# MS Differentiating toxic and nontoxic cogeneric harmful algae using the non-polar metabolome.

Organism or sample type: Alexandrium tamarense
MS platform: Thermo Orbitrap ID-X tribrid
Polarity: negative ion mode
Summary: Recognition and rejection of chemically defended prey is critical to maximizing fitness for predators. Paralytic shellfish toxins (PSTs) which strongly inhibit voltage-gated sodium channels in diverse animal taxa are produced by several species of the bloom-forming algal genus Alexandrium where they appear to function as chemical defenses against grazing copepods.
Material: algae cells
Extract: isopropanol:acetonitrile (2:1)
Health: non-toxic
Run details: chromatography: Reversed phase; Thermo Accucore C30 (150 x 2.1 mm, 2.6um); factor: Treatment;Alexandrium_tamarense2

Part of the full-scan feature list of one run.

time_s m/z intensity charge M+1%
248 516.428 2.5e5 1 32
248 745.526 1.5e5 - -
248 751.496 3.5e5 1 47
248 1571.055 2.6e5 1 95
248 817.657 1.6e5 1 53
248 707.489 1.6e5 1 46
248 703.624 1.4e5 1 63
248 647.562 1.2e5 - -
249 887.517 2.5e5 1 56
249 345.104 1.7e5 - -
249 623.598 1.5e5 - -
249 664.516 1.4e5 1 62
250 825.546 4.4e5 - -
250 702.531 4.1e5 1 47
250 1600.079 2.7e5 1 71
250 776.532 2.4e5 1 53
250 1597.070 2.2e5 1 110
250 999.534 1.7e5 - -
250 599.433 1.5e5 - -
250 890.525 5.2e5 1 33
250 622.460 2.7e5 1 33
250 889.549 1.7e5 1 68
250 845.467 1.6e5 1 55
251 858.610 4.6e5 1 60
251 762.508 2.3e5 1 51
251 812.509 1.8e5 1 67
251 936.515 1.5e5 1 48
252 847.558 5.6e5 1 59
252 788.524 5.4e5 1 61
252 700.477 1.2e5 - -
252 838.569 3.7e5 1 55
252 662.476 3.0e5 1 38
252 699.461 2.2e5 1 34
252 673.449 1.6e5 1 39
253 574.483 7.2e5 - -
253 870.593 3.0e5 1 54
253 758.519 1.8e5 - -
253 849.585 1.2e5 - -
253 734.467 3.2e5 1 33
253 813.490 1.5e5 - -
253 878.561 1.4e5 - -
254 495.443 6.7e5 1 34
254 535.474 6.1e5 - -
254 610.460 4.8e5 1 48
254 700.484 3.5e5 - -
254 657.473 3.2e5 1 36
254 771.518 2.6e5 - -
254 649.468 2.0e5 - -
254 779.605 2.0e5 1 57
254 425.400 1.9e5 - -
254 724.573 1.9e5 1 46
254 637.479 1.5e5 - -
254 908.611 1.3e5 - -
254 601.468 1.3e5 - -
254 909.614 1.3e5 - -
254 674.468 4.4e5 - -
254 659.541 4.0e5 1 50
254 767.532 2.9e5 1 39
254 743.532 2.1e5 1 58
254 758.579 2.0e5 - -
254 593.515 1.7e5 1 52
254 841.599 1.5e5 1 74
254 1465.097 1.4e5 1 81
254 1319.965 1.3e5 1 72
254 761.666 1.2e5 - -
255 945.577 5.6e5 1 47
255 697.460 5.2e5 1 49
255 623.536 3.8e5 1 48
255 631.458 2.5e5 - -
255 846.610 2.2e5 1 61
255 711.484 1.2e5 - -
255 815.641 1.2e5 - -
256 158.975 7.6e5 - -
256 832.616 6.8e5 1 56
256 465.432 3.2e5 1 46
256 649.577 2.6e5 - -
256 969.524 2.1e5 1 68
256 761.517 1.9e5 - -
256 1293.950 1.6e5 1 102
256 495.454 1.4e5 - -
256 1321.943 1.3e5 1 74
256 787.514 5.0e5 - -
256 821.467 3.3e5 1 44
256 911.520 2.8e5 1 52
256 536.478 2.0e5 - -
256 691.661 1.4e5 - -
256 588.499 1.4e5 - -
256 1551.090 1.3e5 - -
257 789.511 1.5e5 - -
257 781.563 1.2e5 - -
257 1000.537 1.2e5 - -
257 1287.733 3.1e5 1 71
257 656.493 3.1e5 1 46
257 1065.635 2.2e5 1 70
257 760.522 2.2e5 - -
257 1397.974 1.8e5 1 78
257 1251.943 1.7e5 1 82
257 383.353 1.6e5 - -
257 949.620 1.3e5 1 68
257 819.484 1.3e5 - -
257 693.542 1.2e5 - -
257 828.621 1.2e5 - -
258 678.612 3.7e5 - -
258 633.582 3.3e5 1 47
258 1121.334 2.2e5 1 48
258 227.181 1.6e5 - -
258 1191.917 1.6e5 1 73
258 777.589 1.2e5 - -
258 565.556 3.8e5 1 44
258 1423.054 3.6e5 1 97
258 600.499 2.4e5 - -
258 791.466 1.2e5 - -
259 1333.001 3.1e5 1 99
259 467.448 2.7e5 1 44
259 927.636 2.2e5 1 81
259 677.499 1.9e5 1 40
259 1623.158 1.4e5 1 120
259 1342.025 5.1e5 1 83
259 830.592 4.6e5 1 43
259 197.808 2.6e5 - -
259 1272.017 2.5e5 1 85
259 714.508 2.3e5 1 44
259 195.811 1.9e5 - -
259 1260.016 1.4e5 1 96
259 199.805 1.4e5 - -
259 806.484 1.3e5 - -
260 823.558 3.5e5 1 56
260 866.600 1.8e5 1 54
261 1383.016 7.5e5 1 111
261 702.531 3.5e5 1 55
261 600.499 3.2e5 1 42
261 621.582 2.9e5 - -
261 933.539 2.7e5 1 70
261 1419.996 2.0e5 1 91
261 172.830 1.8e5 - -
261 714.531 1.6e5 1 45
261 1009.555 1.2e5 - -
261 632.456 5.3e5 - -
261 481.463 4.3e5 1 30
261 170.833 3.2e5 - -
261 853.563 2.9e5 - -
261 1241.933 2.5e5 1 98
261 168.836 2.5e5 - -
261 273.187 1.6e5 - -
261 951.636 1.6e5 1 85
261 1498.005 1.5e5 1 124
261 689.645 1.5e5 1 59
261 651.558 1.4e5 - -
261 714.494 1.3e5 - -
261 872.626 1.2e5 1 73
262 675.568 6.2e5 1 44
262 611.452 2.3e5 - -
262 651.532 1.6e5 - -
262 510.462 1.5e5 - -
262 1239.918 1.2e5 1 92
262 743.532 7.3e5 1 52
262 255.233 2.8e5 - -
262 749.473 2.6e5 1 69
262 647.598 2.2e5 - -
262 774.495 2.1e5 1 66
262 933.626 1.3e5 1 62
262 1525.008 1.2e5 1 50
263 590.506 3.9e5 - -
263 869.500 2.3e5 1 59
263 664.597 1.7e5 - -
263 614.498 1.7e5 - -
263 483.454 1.4e5 - -
263 732.563 1.3e5 - -
263 821.534 1.3e5 - -
264 705.531 1.2e5 - -
264 553.494 5.3e5 1 41
264 721.502 3.0e5 1 47
265 650.468 7.5e5 1 25
265 1347.959 1.6e5 1 89
265 1373.959 1.5e5 1 86
266 660.501 7.7e5 1 36
266 1099.664 4.1e5 1 63
266 772.522 3.4e5 1 35
266 658.472 3.1e5 - -
266 1354.999 2.9e5 1 73
266 728.547 2.8e5 1 52
266 713.492 2.7e5 - -
266 844.594 2.5e5 - -
266 1287.035 1.9e5 - -
266 607.530 1.6e5 - -
266 607.458 1.5e5 - -
266 723.557 1.5e5 - -
266 1204.953 1.4e5 - -
266 784.496 1.3e5 - -
266 1074.871 1.3e5 1 78
266 687.484 1.2e5 - -
266 479.448 3.7e5 1 42
266 1119.938 3.4e5 - -
266 173.435 2.1e5 - -
267 985.519 6.7e5 1 85
267 1185.994 5.6e5 1 75
267 535.474 3.5e5 1 38
267 702.548 2.9e5 1 42
267 636.277 2.3e5 - -
267 1184.997 1.4e5 - -
